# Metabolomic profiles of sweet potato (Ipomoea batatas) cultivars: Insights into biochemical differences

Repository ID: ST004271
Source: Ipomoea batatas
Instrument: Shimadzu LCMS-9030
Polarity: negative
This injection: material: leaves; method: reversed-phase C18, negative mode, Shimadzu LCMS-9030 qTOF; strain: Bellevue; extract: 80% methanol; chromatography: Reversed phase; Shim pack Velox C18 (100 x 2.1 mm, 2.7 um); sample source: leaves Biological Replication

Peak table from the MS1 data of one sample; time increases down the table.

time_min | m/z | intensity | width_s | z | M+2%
4.49 | 538.203 | 1.1e3 | 5 | - | -
4.49 | 642.233 | 1.0e3 | 5 | - | -
4.49 | 693.314 | 9.2e2 | 3 | - | -
4.49 | 625.143 | 2.7e3 | 37 | 1 | -
4.49 | 972.491 | 1.8e3 | 4 | - | -
4.49 | 546.232 | 9.5e2 | 4 | - | -
4.49 | 419.229 | 1.9e3 | 5 | - | -
4.49 | 931.443 | 1.1e3 | 6 | 1 | -
4.50 | 446.249 | 3.8e3 | 13 | - | -
4.50 | 441.250 | 3.5e3 | 10 | - | -
4.50 | 583.217 | 2.1e3 | 12 | - | -
4.50 | 641.229 | 2.0e3 | 8 | - | -
4.50 | 427.234 | 1.9e3 | 11 | - | -
4.50 | 677.284 | 1.3e3 | 9 | - | -
4.50 | 909.412 | 1.1e3 | 4 | 1 | -
4.50 | 567.223 | 1.1e3 | 7 | - | -
4.50 | 423.164 | 2.2e3 | 2 | - | -
4.50 | 383.139 | 1.9e3 | 4 | - | -
4.50 | 666.323 | 1.8e3 | 4 | - | -
4.50 | 362.191 | 1.3e3 | 5 | - | -
4.50 | 469.171 | 1.1e3 | 5 | - | -
4.50 | 423.137 | 9.7e2 | 2 | - | -
4.50 | 887.428 | 3.2e3 | 4 | 1 | 20
4.50 | 971.488 | 3.2e3 | 5 | - | -
4.51 | 803.372 | 1.4e3 | 5 | - | -
4.51 | 449.277 | 1.4e3 | 5 | - | -
4.51 | 497.181 | 1.1e3 | 2 | - | -
4.51 | 587.308 | 9.3e2 | 11 | - | -
4.51 | 611.329 | 1.0e3 | 3 | - | -
4.51 | 499.160 | 1.0e3 | 5 | - | -
4.51 | 565.198 | 1.6e3 | 8 | - | -
4.51 | 916.347 | 1.2e3 | 3 | 1 | -
4.52 | 855.054 | 2.3e3 | 5 | 1 | -
4.52 | 451.200 | 9.3e2 | 2 | - | -
4.52 | 423.610 | 1.6e3 | 3 | - | -
4.52 | 209.095 | 1.2e3 | 6 | - | -
4.52 | 423.247 | 1.1e3 | 5 | - | -
4.52 | 515.250 | 1.0e3 | 2 | - | -
4.52 | 327.936 | 1.0e3 | 1 | - | -
4.53 | 423.501 | 1.2e3 | 5 | - | -
4.53 | 425.407 | 1.0e3 | 2 | - | -
4.53 | 424.266 | 1.6e3 | 7 | - | -
4.53 | 577.269 | 1.5e3 | 2 | - | -
4.53 | 423.414 | 1.3e3 | 1 | 2 | -
4.53 | 486.244 | 2.8e3 | 7 | - | -
4.53 | 631.335 | 2.0e3 | 5 | 1 | -
4.53 | 423.550 | 1.8e3 | 2 | - | -
4.53 | 423.275 | 1.7e3 | 6 | - | -
4.53 | 847.213 | 1.4e3 | 4 | - | -
4.54 | 424.149 | 1.8e3 | 3 | 3 | -
4.54 | 423.685 | 1.6e3 | 5 | - | -
4.54 | 424.369 | 1.6e3 | 5 | - | -
4.54 | 425.216 | 1.4e3 | 5 | 2 | -
4.54 | 328.060 | 2.5e3 | 7 | - | -
4.54 | 423.983 | 1.8e3 | 2 | 3 | -
4.54 | 593.225 | 1.5e3 | 10 | - | -
4.54 | 423.948 | 1.4e3 | 2 | - | -
4.54 | 424.293 | 1.3e3 | 6 | 3 | -
4.54 | 424.465 | 1.3e3 | 7 | - | -
4.54 | 424.512 | 1.5e3 | 6 | - | -
4.54 | 424.395 | 1.4e3 | 4 | - | -
4.54 | 777.137 | 1.1e3 | 6 | - | -
4.55 | 424.194 | 2.3e3 | 4 | - | -
4.55 | 446.025 | 1.6e3 | 9 | - | -
4.55 | 425.157 | 1.4e3 | 6 | - | -
4.55 | 425.182 | 1.3e3 | 8 | - | -
4.55 | 423.303 | 1.3e3 | 5 | 3 | -
4.55 | 424.928 | 1.1e3 | 5 | - | -
4.55 | 357.192 | 1.1e3 | 5 | - | -
4.55 | 423.954 | 1.0e3 | 4 | - | -
4.56 | 424.341 | 1.6e3 | 6 | - | -
4.56 | 423.670 | 1.6e3 | 3 | - | -
4.56 | 423.805 | 1.1e3 | 3 | - | -
4.56 | 424.856 | 1.1e3 | 7 | - | -
4.56 | 424.601 | 9.6e2 | 6 | - | -
4.56 | 931.270 | 2.2e3 | 8 | - | -
4.56 | 423.381 | 1.4e3 | 3 | - | -
4.57 | 424.414 | 1.7e3 | 5 | - | -
4.57 | 423.414 | 1.2e3 | 2 | 3 | -
4.57 | 891.051 | 9.9e2 | 6 | - | -
4.57 | 961.150 | 9.2e2 | 8 | - | -
4.57 | 423.625 | 9.1e2 | 5 | - | -
4.57 | 328.221 | 1.4e3 | 8 | - | -
4.57 | 424.439 | 1.4e3 | 6 | - | -
4.57 | 423.445 | 1.3e3 | 3 | - | -
4.57 | 424.567 | 1.1e3 | 7 | - | -
4.57 | 315.128 | 3.6e3 | 6 | - | -
4.57 | 313.036 | 2.1e3 | 7 | - | -
4.57 | 941.173 | 1.8e3 | 6 | - | -
4.57 | 227.129 | 1.6e3 | 4 | - | -
4.57 | 423.726 | 1.3e3 | 2 | - | -
4.57 | 932.272 | 1.1e3 | 7 | - | -
4.57 | 423.704 | 9.5e2 | 5 | - | -
4.58 | 423.397 | 1.3e3 | 5 | - | -
4.58 | 424.539 | 1.3e3 | 7 | 3 | -
4.58 | 425.270 | 9.3e2 | 5 | - | -
4.58 | 633.350 | 2.0e3 | 5 | 1 | -
4.58 | 423.368 | 1.3e3 | 6 | - | -
4.59 | 423.982 | 1.3e3 | 3 | - | -
4.59 | 493.029 | 1.1e3 | 9 | - | -
